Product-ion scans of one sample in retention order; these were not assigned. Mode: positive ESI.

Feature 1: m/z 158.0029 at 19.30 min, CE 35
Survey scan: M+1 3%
141.1617 [1.7]
140.1384 [1.9]
139.1304 [4.3]
128.9857 [3.5]
118.0916 [4.2]
116.9838 [100.0]
115.0463 [6.8]
106.9889 [28.8]
97.0387 [35.7]
77.0994 [5.7]

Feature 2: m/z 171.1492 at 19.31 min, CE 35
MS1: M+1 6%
153.1662 [6.4]
143.0694 [1.9]
130.0960 [4.3]
89.0872 [100.0]

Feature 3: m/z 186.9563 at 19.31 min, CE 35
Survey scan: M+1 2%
169.1752 [5.2]
168.1276 [5.5]
163.9058 [10.9]
145.9597 [100.0]
143.0821 [20.7]
136.0568 [1.9]
129.0325 [8.9]
124.9893 [24.5]
115.0210 [30.5]
97.0981 [15.4]

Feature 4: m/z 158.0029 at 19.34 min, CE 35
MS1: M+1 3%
139.0138 [5.5]
129.0863 [3.5]
117.9964 [4.6]
116.9886 [100.0]
115.0120 [6.9]
114.1508 [2.2]
107.0452 [26.8]
97.0264 [35.2]
94.9962 [2.5]
77.0888 [5.0]

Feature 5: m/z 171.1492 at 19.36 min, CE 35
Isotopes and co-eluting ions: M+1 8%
160.0281 [3.8]
156.0397 [3.5]
154.0454 [1.6]
153.1421 [100.0]
138.9422 [3.0]
125.0770 [12.6]
113.1374 [5.3]
97.0974 [2.0]
77.0533 [12.8]
73.0903 [15.1]

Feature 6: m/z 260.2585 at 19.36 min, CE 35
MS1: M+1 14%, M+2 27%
248.7832 [7.1]
243.0437 [12.7]
242.2159 [100.0]
239.2087 [5.0]
236.9362 [11.8]
232.1889 [5.0]
219.0689 [67.5]
214.1248 [11.2]
210.1698 [8.0]
197.1773 [6.4]

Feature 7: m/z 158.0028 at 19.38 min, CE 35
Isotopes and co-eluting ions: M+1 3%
141.1479 [2.0]
139.0613 [4.8]
128.9836 [4.1]
118.1025 [4.8]
117.0286 [100.0]
115.0221 [6.7]
107.0095 [26.4]
97.0367 [39.2]
95.0957 [2.5]
77.1005 [6.4]

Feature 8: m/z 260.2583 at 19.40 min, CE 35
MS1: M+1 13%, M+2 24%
243.2509 [13.7]
242.2420 [100.0]
237.2617 [16.2]
228.2766 [62.9]
219.1502 [54.6]
217.1561 [9.1]
216.2456 [10.3]
215.1962 [6.2]
214.2392 [10.2]
79.0506 [11.3]

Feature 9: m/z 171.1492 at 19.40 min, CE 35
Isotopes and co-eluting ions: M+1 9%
161.8289 [1.2]
153.1786 [6.9]
143.1176 [1.7]
130.1322 [2.9]
125.1471 [1.1]
101.0289 [1.6]
89.1202 [100.0]
73.1045 [1.6]

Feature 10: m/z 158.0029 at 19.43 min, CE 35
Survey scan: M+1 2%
141.1829 [2.0]
139.0940 [4.0]
128.9687 [3.7]
118.0594 [5.4]
116.9665 [100.0]
115.0013 [5.9]
107.0511 [25.8]
97.0112 [38.2]
95.0797 [2.1]
77.0566 [6.2]

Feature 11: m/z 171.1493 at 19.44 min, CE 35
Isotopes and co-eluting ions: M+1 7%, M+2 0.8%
135.1174 [1.5]
130.1646 [3.4]
89.1060 [100.0]

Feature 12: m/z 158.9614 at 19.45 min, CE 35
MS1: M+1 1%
141.1400 [6.2]
131.1120 [2.8]
129.0413 [8.7]
118.1002 [12.8]
117.0467 [13.1]
114.9783 [23.0]
107.1207 [3.7]
100.9868 [4.8]
97.0285 [100.0]
77.1026 [12.9]

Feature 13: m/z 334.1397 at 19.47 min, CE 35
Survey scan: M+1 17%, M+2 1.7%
317.2535 [4.9]
316.2997 [3.6]
271.1183 [1.2]
229.0753 [3.9]
206.1687 [9.0]
205.0537 [100.0]
189.2089 [8.0]
188.1169 [73.1]
146.1590 [1.7]

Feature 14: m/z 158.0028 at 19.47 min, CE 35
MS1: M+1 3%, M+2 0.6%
117.0522 [100.0]
114.1452 [1.4]
107.0233 [28.2]

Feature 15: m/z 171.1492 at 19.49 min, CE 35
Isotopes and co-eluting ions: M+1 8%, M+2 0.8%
156.1850 [6.7]
153.1329 [100.0]
149.8838 [12.5]
143.0853 [22.8]
142.0001 [4.2]
135.1589 [11.7]
130.1577 [35.0]
127.1572 [6.1]
109.0773 [3.5]
101.1149 [5.5]

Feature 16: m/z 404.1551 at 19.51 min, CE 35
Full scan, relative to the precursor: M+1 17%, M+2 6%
369.0608 [93.9]
350.9774 [49.7]
332.9257 [100.0]
315.0029 [24.1]
247.0573 [41.1]
229.0536 [38.0]
211.1097 [8.6]
205.0617 [34.1]
189.1059 [20.0]
187.1019 [12.9]

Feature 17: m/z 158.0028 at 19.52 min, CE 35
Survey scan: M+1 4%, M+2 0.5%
116.9944 [100.0]
114.0863 [1.0]
106.9952 [28.5]

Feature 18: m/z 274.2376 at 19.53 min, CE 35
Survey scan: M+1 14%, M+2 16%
256.2220 [100.0]
242.2316 [5.8]
228.1576 [7.5]
227.2528 [6.7]
196.2097 [17.4]
187.1730 [5.5]
186.1153 [8.8]
161.1795 [8.6]
130.1389 [9.4]
119.1506 [5.8]

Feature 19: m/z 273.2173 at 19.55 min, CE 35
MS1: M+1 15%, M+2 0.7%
256.2149 [45.0]
255.0364 [25.5]
227.2183 [81.5]
214.0972 [9.6]
196.1467 [15.9]
187.0602 [10.3]
186.1080 [100.0]
132.0497 [80.6]
130.1542 [79.4]
112.1243 [81.4]

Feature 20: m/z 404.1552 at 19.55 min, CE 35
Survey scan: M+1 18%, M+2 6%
369.1054 [77.1]
350.9784 [50.5]
332.9544 [100.0]
315.0305 [19.1]
247.0498 [44.8]
229.0548 [38.2]
211.0920 [8.6]
205.1847 [35.5]
189.1255 [19.8]
187.0943 [12.5]

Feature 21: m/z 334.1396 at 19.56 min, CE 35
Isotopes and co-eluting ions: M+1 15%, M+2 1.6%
317.1824 [3.7]
315.9931 [4.5]
290.0986 [1.3]
271.1359 [1.8]
230.0840 [11.6]
229.2323 [5.2]
205.1050 [100.0]
188.1120 [65.1]

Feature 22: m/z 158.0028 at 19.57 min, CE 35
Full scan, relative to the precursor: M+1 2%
117.0140 [100.0]
107.0137 [28.0]

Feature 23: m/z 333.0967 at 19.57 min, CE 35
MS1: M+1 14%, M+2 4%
315.0836 [10.3]
297.1075 [1.3]
289.0593 [7.8]
287.1073 [1.6]
271.1472 [2.9]
247.1075 [9.0]
229.1121 [100.0]
216.9816 [1.0]
211.1293 [6.0]
183.2298 [1.1]

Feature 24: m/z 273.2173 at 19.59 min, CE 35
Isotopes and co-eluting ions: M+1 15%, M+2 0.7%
232.0849 [1.9]
228.1676 [16.0]
227.2092 [64.5]
214.0561 [10.8]
196.0824 [4.8]
187.0315 [9.3]
186.1603 [100.0]
168.0645 [18.2]
130.1566 [65.0]
113.1506 [3.2]

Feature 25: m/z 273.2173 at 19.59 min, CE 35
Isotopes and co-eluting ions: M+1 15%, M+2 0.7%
256.3137 [5.7]
227.2302 [72.0]
214.1367 [8.2]
196.0869 [10.7]
187.1805 [29.4]
186.0899 [100.0]
168.0355 [16.8]
131.1408 [13.7]
130.1218 [69.5]
112.1475 [65.7]

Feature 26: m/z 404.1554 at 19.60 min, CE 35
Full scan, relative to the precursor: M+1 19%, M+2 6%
369.0001 [87.0]
351.0976 [55.4]
332.9243 [100.0]
314.9778 [20.9]
247.0710 [44.7]
229.0617 [38.8]
211.1148 [8.0]
205.0945 [39.2]
189.0256 [23.3]
187.1533 [12.3]

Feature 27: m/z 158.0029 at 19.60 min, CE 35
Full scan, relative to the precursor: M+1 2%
116.9889 [100.0]
114.0600 [1.2]
107.0210 [28.7]

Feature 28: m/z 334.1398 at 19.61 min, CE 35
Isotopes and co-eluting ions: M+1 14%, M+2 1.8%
317.2203 [3.8]
316.1615 [7.5]
290.2313 [1.8]
271.1153 [2.5]
230.2180 [18.3]
229.1989 [6.5]
212.1525 [1.8]
205.0732 [100.0]
188.0764 [67.8]
159.1902 [1.4]

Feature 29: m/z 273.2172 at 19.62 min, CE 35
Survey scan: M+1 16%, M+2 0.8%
227.2291 [73.4]
214.1056 [10.9]
196.0453 [7.0]
187.2311 [10.4]
186.1114 [100.0]
172.2027 [3.5]
133.1024 [4.3]
131.1709 [5.2]
130.1605 [70.4]
113.0655 [4.6]

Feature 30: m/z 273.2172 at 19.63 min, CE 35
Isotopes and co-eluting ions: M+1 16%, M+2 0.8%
228.2737 [32.8]
227.2262 [62.4]
187.0500 [38.1]
186.0449 [100.0]
168.0715 [15.8]
132.1306 [67.1]
131.1443 [15.0]
130.0651 [80.0]
113.1173 [12.4]
112.1301 [68.4]

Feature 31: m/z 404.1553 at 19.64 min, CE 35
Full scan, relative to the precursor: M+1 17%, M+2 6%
369.0802 [96.9]
351.0228 [49.9]
332.9455 [100.0]
315.0609 [19.1]
247.0660 [44.0]
229.0955 [41.7]
211.1786 [10.6]
205.0834 [36.2]
189.0956 [19.3]
187.1427 [11.8]

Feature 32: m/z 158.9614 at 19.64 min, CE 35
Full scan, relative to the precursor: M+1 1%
141.1307 [4.8]
131.1367 [2.6]
129.0210 [8.1]
118.0183 [14.9]
116.9874 [10.8]
115.0912 [20.5]
107.0928 [3.1]
101.1176 [3.3]
97.0094 [100.0]
77.0789 [16.1]

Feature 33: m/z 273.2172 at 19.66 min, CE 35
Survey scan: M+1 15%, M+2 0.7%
227.2279 [66.8]
214.0884 [6.3]
195.9742 [3.9]
187.2004 [9.9]
186.1385 [100.0]
172.2126 [2.7]
169.1126 [5.0]
133.1732 [2.4]
132.1272 [48.0]
130.1573 [70.8]

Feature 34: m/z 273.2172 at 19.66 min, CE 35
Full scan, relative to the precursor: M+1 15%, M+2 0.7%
228.2399 [43.2]
227.2691 [70.3]
196.0724 [11.6]
187.1444 [45.8]
186.0714 [100.0]
168.0287 [14.8]
132.1632 [58.5]
131.1121 [14.8]
130.1192 [67.4]
113.1407 [16.9]

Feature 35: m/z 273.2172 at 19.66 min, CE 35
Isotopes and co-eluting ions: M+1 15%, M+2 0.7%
228.2200 [75.9]
227.2177 [28.7]
188.1409 [83.6]
187.1367 [100.0]
186.1479 [70.8]
133.0828 [53.5]
132.1190 [95.2]
131.1068 [57.0]
130.1049 [66.1]
112.0935 [64.9]

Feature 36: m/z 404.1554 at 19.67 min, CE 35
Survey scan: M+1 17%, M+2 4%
369.0748 [100.0]
351.0910 [49.9]
333.0580 [83.2]
314.9799 [22.3]
247.0729 [41.4]
229.0925 [44.7]
211.1639 [12.5]
205.0469 [39.9]
189.0735 [19.7]
187.0982 [11.4]

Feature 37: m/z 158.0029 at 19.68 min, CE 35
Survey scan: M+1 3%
117.0387 [100.0]
114.0748 [1.0]
107.0214 [25.5]

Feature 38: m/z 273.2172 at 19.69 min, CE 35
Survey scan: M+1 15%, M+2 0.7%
228.2873 [13.6]
227.2564 [66.1]
214.1718 [6.0]
195.9295 [6.1]
187.1501 [8.0]
186.0746 [100.0]
167.9802 [15.6]
132.0905 [74.5]
131.0843 [6.4]
130.1034 [81.3]

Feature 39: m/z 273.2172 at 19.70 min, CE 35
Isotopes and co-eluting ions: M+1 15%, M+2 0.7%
228.2425 [58.1]
227.2281 [65.4]
214.0237 [14.4]
187.1431 [56.1]
186.0580 [100.0]
168.0711 [15.5]
132.1387 [70.2]
131.1729 [26.3]
130.1048 [90.1]
112.1533 [75.2]

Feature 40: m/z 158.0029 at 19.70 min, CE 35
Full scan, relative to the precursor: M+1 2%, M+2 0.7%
116.9864 [100.0]
107.0532 [27.9]

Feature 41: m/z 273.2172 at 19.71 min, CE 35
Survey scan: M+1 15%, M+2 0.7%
257.2286 [39.4]
229.2813 [87.3]
188.1125 [69.0]
187.1831 [100.0]
186.1214 [74.1]
132.1384 [93.0]
131.1498 [61.9]
114.1137 [26.4]
113.1537 [46.7]
112.1479 [65.7]

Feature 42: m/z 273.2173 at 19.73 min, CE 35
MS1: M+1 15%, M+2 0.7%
255.1339 [3.8]
227.1976 [66.1]
196.0909 [8.6]
187.0729 [13.6]
186.0674 [100.0]
172.1819 [7.4]
168.1136 [10.5]
132.1773 [56.7]
130.0990 [71.0]
113.1379 [4.0]

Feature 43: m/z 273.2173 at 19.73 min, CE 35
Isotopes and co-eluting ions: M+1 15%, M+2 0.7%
227.2070 [68.1]
214.1432 [6.0]
196.1007 [12.9]
187.1832 [25.2]
186.0973 [100.0]
168.0511 [18.3]
132.1038 [60.3]
130.1006 [70.9]
113.1246 [7.6]
112.1064 [65.4]

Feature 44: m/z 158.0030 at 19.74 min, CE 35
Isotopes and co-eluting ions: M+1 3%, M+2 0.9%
116.9974 [100.0]
107.0324 [27.5]

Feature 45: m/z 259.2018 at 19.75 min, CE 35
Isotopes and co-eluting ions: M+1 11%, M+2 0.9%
242.0876 [17.0]
241.1784 [69.1]
231.2366 [11.8]
226.2398 [9.7]
217.8177 [100.0]
213.2612 [31.5]
185.1556 [9.3]
163.1053 [25.5]
147.1281 [35.7]
93.1120 [11.2]

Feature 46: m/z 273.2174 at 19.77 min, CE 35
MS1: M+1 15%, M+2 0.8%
255.1785 [10.4]
228.2047 [12.4]
227.2502 [80.8]
214.2315 [9.9]
196.1404 [8.5]
186.0435 [100.0]
168.2191 [21.5]
132.0853 [59.7]
130.0800 [65.7]
86.1235 [72.8]

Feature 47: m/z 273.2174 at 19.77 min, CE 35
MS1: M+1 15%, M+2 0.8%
228.1949 [27.9]
227.2463 [65.4]
214.1575 [12.1]
196.2027 [26.7]
187.1508 [30.3]
186.0732 [100.0]
168.0360 [12.6]
130.0689 [66.1]
113.0992 [11.6]
112.1329 [60.4]

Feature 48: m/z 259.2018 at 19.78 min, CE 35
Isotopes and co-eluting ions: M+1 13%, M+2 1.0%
242.1879 [37.2]
241.0463 [85.4]
227.2260 [14.3]
217.8674 [100.0]
217.1426 [11.3]
213.1860 [17.9]
185.0497 [19.2]
147.0909 [27.9]
129.1666 [13.8]
109.1495 [20.2]

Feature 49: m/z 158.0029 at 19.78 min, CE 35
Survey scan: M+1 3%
116.9899 [100.0]
107.0095 [28.6]

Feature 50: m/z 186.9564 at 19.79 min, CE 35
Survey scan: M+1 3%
169.0001 [3.6]
163.9695 [8.7]
145.9364 [100.0]
143.1066 [20.0]
141.0902 [1.5]
138.1266 [1.6]
128.9790 [9.1]
125.0614 [25.2]
115.0003 [28.4]
96.9906 [17.8]

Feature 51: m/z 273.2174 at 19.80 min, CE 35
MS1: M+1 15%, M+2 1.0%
256.1033 [7.8]
255.1143 [21.1]
254.0915 [9.6]
228.2511 [15.3]
227.2378 [73.6]
213.9603 [13.1]
196.2535 [17.1]
186.1125 [100.0]
168.1400 [19.5]
130.0591 [79.1]

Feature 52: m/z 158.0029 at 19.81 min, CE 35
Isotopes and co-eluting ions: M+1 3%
116.9989 [100.0]
107.0360 [27.9]

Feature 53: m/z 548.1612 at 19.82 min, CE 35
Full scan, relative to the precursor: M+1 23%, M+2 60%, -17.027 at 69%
530.5760 [17.8]
529.7879 [3.8]
513.0266 [39.5]
512.3547 [5.8]
495.1870 [5.1]
494.5073 [3.5]
395.0258 [100.0]
377.1370 [20.7]
282.8385 [12.8]
281.9625 [2.6]

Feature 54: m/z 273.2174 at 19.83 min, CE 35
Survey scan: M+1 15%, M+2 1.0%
257.2760 [7.1]
256.1494 [44.8]
232.9193 [6.1]
229.0838 [6.5]
196.1257 [100.0]
187.1284 [53.3]
186.1196 [56.5]
133.1043 [14.5]
132.1555 [48.3]
131.1482 [19.2]

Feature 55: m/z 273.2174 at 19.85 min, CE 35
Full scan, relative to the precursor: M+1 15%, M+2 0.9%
256.1318 [13.4]
255.0839 [46.9]
254.0024 [22.7]
228.1447 [32.1]
227.0567 [78.0]
196.1498 [36.1]
186.0818 [100.0]
168.1412 [18.3]
130.1463 [73.3]
112.1151 [67.5]

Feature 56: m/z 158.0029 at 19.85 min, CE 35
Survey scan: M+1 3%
117.0054 [100.0]
114.0792 [1.1]
107.0203 [26.4]

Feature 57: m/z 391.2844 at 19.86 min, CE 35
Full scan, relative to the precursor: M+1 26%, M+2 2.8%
381.9882 [3.3]
373.8782 [2.9]
372.9328 [7.4]
336.8610 [1.4]
330.2628 [4.0]
278.8588 [36.0]
260.9155 [7.3]
260.0721 [7.6]
167.1372 [23.0]
149.0499 [100.0]

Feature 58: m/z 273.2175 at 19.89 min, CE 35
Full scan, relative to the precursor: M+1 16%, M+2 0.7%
256.1005 [28.7]
255.1160 [88.4]
254.0575 [35.5]
228.2242 [52.3]
227.2224 [85.6]
214.1313 [22.6]
196.2287 [47.9]
186.0845 [100.0]
174.1877 [17.6]
130.1349 [61.0]

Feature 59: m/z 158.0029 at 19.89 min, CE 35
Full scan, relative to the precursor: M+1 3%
116.9860 [100.0]
107.1156 [25.4]

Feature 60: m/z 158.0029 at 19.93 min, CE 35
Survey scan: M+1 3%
141.1214 [2.9]
138.9570 [5.4]
128.9407 [4.2]
118.0672 [5.0]
117.0231 [100.0]
115.0062 [6.0]
107.0148 [25.4]
97.0333 [36.5]
95.0277 [3.1]
77.0974 [6.4]

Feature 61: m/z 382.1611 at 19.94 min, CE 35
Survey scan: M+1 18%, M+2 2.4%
372.4424 [1.1]
367.8482 [2.5]
338.1908 [100.0]
320.1862 [12.7]
260.1508 [1.1]

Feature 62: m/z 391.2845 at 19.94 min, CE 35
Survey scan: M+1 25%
381.7240 [1.8]
373.2462 [3.6]
372.4404 [1.8]
345.2380 [1.7]
338.4195 [1.6]
278.9289 [35.6]
261.1832 [5.4]
259.2112 [2.3]
166.9955 [26.2]
149.1185 [100.0]

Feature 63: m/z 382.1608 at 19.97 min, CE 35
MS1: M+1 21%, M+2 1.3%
367.4158 [1.4]
339.2000 [19.3]
338.2037 [100.0]
321.2549 [3.0]
320.2271 [16.2]
278.1956 [1.2]

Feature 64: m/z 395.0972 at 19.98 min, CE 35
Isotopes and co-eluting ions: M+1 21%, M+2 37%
377.0445 [21.6]
376.1292 [5.8]
273.1353 [25.0]
255.0416 [14.8]
249.0196 [8.2]
231.0157 [100.0]
213.1195 [9.4]
187.2134 [7.7]
147.0677 [75.2]
127.0973 [7.7]

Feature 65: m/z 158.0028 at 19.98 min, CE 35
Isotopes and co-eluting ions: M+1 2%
141.1685 [1.3]
117.0015 [100.0]
107.0197 [26.5]

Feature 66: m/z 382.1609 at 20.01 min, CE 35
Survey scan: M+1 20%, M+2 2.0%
339.1768 [18.4]
338.1979 [100.0]
321.1946 [3.5]
320.2363 [16.6]
278.2088 [1.4]

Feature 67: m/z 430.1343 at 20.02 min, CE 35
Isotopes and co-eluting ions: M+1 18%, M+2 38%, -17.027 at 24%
421.3274 [2.2]
420.7267 [2.1]
412.4707 [44.4]
411.3663 [8.2]
410.2889 [1.8]
394.8590 [100.0]
385.3535 [1.7]
383.6819 [1.5]
382.8074 [1.6]
377.0424 [2.3]

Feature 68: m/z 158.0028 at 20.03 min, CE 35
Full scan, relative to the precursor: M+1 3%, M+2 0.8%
141.1069 [2.2]
140.0650 [1.1]
117.0174 [100.0]
114.0542 [1.3]
107.0251 [27.2]

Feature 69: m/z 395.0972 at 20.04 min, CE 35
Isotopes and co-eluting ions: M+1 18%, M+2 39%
377.0667 [29.4]
376.2065 [32.3]
359.1047 [9.1]
273.1714 [18.0]
255.0808 [13.1]
249.0733 [8.0]
231.0135 [100.0]
213.1411 [10.3]
187.2262 [7.6]
147.0902 [74.1]

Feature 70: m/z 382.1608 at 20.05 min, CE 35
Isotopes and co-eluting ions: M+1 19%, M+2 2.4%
339.1777 [18.6]
338.1968 [100.0]
321.3372 [2.5]
320.2733 [18.6]
278.2829 [1.5]

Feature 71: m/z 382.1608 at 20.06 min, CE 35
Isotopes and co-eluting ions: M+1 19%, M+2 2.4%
339.1932 [17.9]
338.3010 [100.0]
321.3185 [3.3]
320.2902 [17.7]
278.2962 [1.1]

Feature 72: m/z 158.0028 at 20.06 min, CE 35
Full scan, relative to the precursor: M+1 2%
141.0571 [2.4]
117.0150 [100.0]
107.1238 [28.2]

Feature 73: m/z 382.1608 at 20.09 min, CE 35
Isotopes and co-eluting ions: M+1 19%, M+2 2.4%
366.8145 [1.6]
339.2659 [16.3]
338.2285 [100.0]
321.2379 [3.2]
320.2068 [16.6]
278.2023 [1.2]

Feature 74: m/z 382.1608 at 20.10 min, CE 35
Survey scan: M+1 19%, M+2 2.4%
339.1851 [16.9]
338.2410 [100.0]
321.2433 [2.9]
320.2966 [15.0]

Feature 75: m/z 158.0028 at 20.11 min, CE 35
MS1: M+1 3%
141.0963 [3.8]
117.0427 [100.0]
114.0995 [1.3]
106.9766 [25.1]

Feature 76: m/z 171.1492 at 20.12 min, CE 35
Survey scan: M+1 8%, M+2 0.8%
153.1775 [9.0]
143.1190 [1.7]
130.0885 [4.7]
125.1671 [1.7]
111.1016 [1.2]
97.0486 [1.2]
89.1153 [100.0]
73.0835 [1.3]

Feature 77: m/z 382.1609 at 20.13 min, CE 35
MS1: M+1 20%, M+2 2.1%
367.8399 [1.7]
366.8159 [3.0]
339.2386 [17.7]
338.1937 [100.0]
335.7843 [1.4]
321.1788 [3.7]
320.2216 [17.9]
278.1587 [1.3]

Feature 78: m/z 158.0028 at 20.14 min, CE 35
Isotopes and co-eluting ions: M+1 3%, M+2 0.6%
141.1015 [4.0]
140.1752 [1.2]
117.0053 [100.0]
107.0525 [28.2]

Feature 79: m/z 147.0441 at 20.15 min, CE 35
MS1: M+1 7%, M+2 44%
130.1746 [3.2]
119.1193 [100.0]
106.0720 [2.8]
91.0820 [2.7]
77.0983 [2.0]

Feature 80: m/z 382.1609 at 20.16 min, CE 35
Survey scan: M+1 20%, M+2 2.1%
368.4406 [1.1]
339.2130 [30.9]
338.2151 [100.0]
336.8788 [1.3]
321.2004 [5.9]
320.1964 [16.1]
278.2910 [1.2]

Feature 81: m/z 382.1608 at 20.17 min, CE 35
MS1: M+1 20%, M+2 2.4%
371.8441 [1.3]
366.6572 [2.6]
363.9854 [1.1]
363.0766 [1.0]
339.2100 [17.2]
338.1931 [100.0]
335.8365 [2.0]
321.1999 [3.4]
320.1757 [17.3]
278.2314 [1.3]

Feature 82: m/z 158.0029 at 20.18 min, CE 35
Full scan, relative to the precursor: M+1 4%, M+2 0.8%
141.0723 [4.2]
117.0073 [100.0]
114.0349 [1.1]
107.0060 [26.7]

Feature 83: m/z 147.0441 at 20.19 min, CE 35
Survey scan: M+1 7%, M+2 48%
130.1053 [2.5]
129.0788 [1.9]
119.1126 [100.0]

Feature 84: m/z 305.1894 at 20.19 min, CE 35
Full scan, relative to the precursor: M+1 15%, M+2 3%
286.8984 [1.1]
246.0422 [78.4]
218.0933 [2.1]
198.1269 [100.0]

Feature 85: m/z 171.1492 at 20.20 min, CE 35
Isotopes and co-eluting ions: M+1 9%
153.1494 [27.0]
150.0846 [5.3]
143.1282 [9.4]
135.1191 [11.3]
130.1248 [24.9]
125.0732 [8.6]
113.1302 [7.1]
111.0638 [5.7]
93.1182 [8.2]
72.1042 [100.0]

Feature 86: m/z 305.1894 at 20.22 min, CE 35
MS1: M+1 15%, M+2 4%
286.9548 [2.7]
286.0166 [1.8]
247.0760 [8.0]
245.9960 [63.3]
218.0563 [2.3]
199.1797 [10.8]
198.1566 [100.0]

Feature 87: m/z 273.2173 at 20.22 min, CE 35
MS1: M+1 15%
256.2903 [5.9]
255.0217 [100.0]
245.2705 [5.4]
232.1549 [16.3]
228.1361 [5.4]
227.1048 [13.9]
213.0737 [12.7]
175.2037 [8.6]
174.2200 [6.0]
115.0636 [5.1]

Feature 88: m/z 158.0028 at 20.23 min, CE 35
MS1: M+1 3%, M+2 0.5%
117.0122 [100.0]
114.0729 [1.2]
107.0443 [28.4]

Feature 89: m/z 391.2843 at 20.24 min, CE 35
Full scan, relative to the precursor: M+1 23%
375.4441 [2.3]
373.1119 [8.0]
355.0116 [3.5]
337.1819 [1.7]
331.2974 [3.1]
313.2306 [2.7]
278.9462 [28.1]
278.2659 [3.7]
167.0234 [22.4]
149.0080 [100.0]

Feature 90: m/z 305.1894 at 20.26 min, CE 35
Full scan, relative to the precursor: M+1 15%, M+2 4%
287.1117 [2.7]
286.3099 [2.3]
247.0672 [7.1]
246.0126 [62.1]
218.0359 [1.7]
199.1552 [10.7]
198.1440 [100.0]
167.1464 [1.1]

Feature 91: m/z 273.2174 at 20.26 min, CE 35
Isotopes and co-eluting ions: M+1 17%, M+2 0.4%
256.1740 [14.6]
255.1570 [100.0]
249.8880 [17.5]
245.1909 [12.5]
232.0316 [48.5]
217.1380 [10.3]
215.2322 [8.6]
186.2276 [51.8]
132.1607 [12.9]
84.0990 [14.6]

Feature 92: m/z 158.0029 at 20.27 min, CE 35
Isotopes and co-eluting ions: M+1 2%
141.0557 [3.9]
140.0785 [1.1]
117.0077 [100.0]
114.0280 [1.0]
107.0437 [26.0]

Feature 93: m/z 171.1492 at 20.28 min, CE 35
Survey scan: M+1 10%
156.1819 [5.0]
154.0672 [4.5]
153.1742 [100.0]
143.1311 [34.8]
135.1284 [26.5]
130.0308 [100.0]
128.9832 [10.2]
113.1134 [6.0]
111.1242 [12.0]
93.0922 [12.0]

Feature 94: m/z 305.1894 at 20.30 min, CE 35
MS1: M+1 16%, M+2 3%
288.0622 [1.2]
287.0589 [3.6]
286.3388 [3.5]
263.8692 [2.3]
259.0138 [1.9]
247.1576 [8.5]
246.0256 [65.4]
218.0231 [2.3]
199.1804 [12.1]
198.1333 [100.0]

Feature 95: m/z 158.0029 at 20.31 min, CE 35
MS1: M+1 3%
141.0897 [2.8]
117.0192 [100.0]
114.0354 [1.0]
107.0087 [29.7]

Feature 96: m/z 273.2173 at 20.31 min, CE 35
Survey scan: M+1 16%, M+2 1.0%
255.1201 [3.7]
232.0223 [1.3]
114.1535 [100.0]

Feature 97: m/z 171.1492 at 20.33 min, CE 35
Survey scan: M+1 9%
158.8443 [10.4]
154.1918 [5.6]
142.9745 [45.1]
141.1562 [9.4]
137.8860 [4.4]
135.1228 [16.5]
130.0586 [100.0]
127.0444 [19.8]
113.0543 [19.5]
97.1073 [5.0]

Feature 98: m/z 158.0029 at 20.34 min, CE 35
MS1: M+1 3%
141.1652 [4.6]
139.0864 [4.8]
129.0388 [5.0]
118.0014 [5.9]
117.0237 [100.0]
115.0340 [8.7]
107.0300 [27.1]
100.9855 [1.9]
97.0431 [52.4]
77.1104 [5.5]

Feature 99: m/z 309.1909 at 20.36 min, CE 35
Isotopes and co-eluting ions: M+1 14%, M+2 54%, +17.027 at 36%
292.1799 [22.3]
291.0539 [100.0]
286.2192 [14.4]
273.0645 [11.8]
268.0024 [19.7]
232.9755 [13.3]
174.9806 [15.8]
146.9812 [64.4]
129.1475 [17.9]
117.0823 [12.3]

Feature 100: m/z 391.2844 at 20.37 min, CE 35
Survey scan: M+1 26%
373.2408 [2.5]
360.1140 [2.9]
355.9811 [4.5]
355.2582 [5.4]
337.9289 [9.9]
319.8436 [8.6]
285.1556 [4.4]
278.9854 [36.3]
167.0242 [20.2]
149.0075 [100.0]

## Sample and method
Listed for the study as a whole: Physcomitrium patens, blank sample
Instrument: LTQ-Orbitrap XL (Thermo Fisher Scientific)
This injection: tissue: gametophore; organism: Physcomitrium patens; treatment: 18O treatment; strain: Gransden
Dataset: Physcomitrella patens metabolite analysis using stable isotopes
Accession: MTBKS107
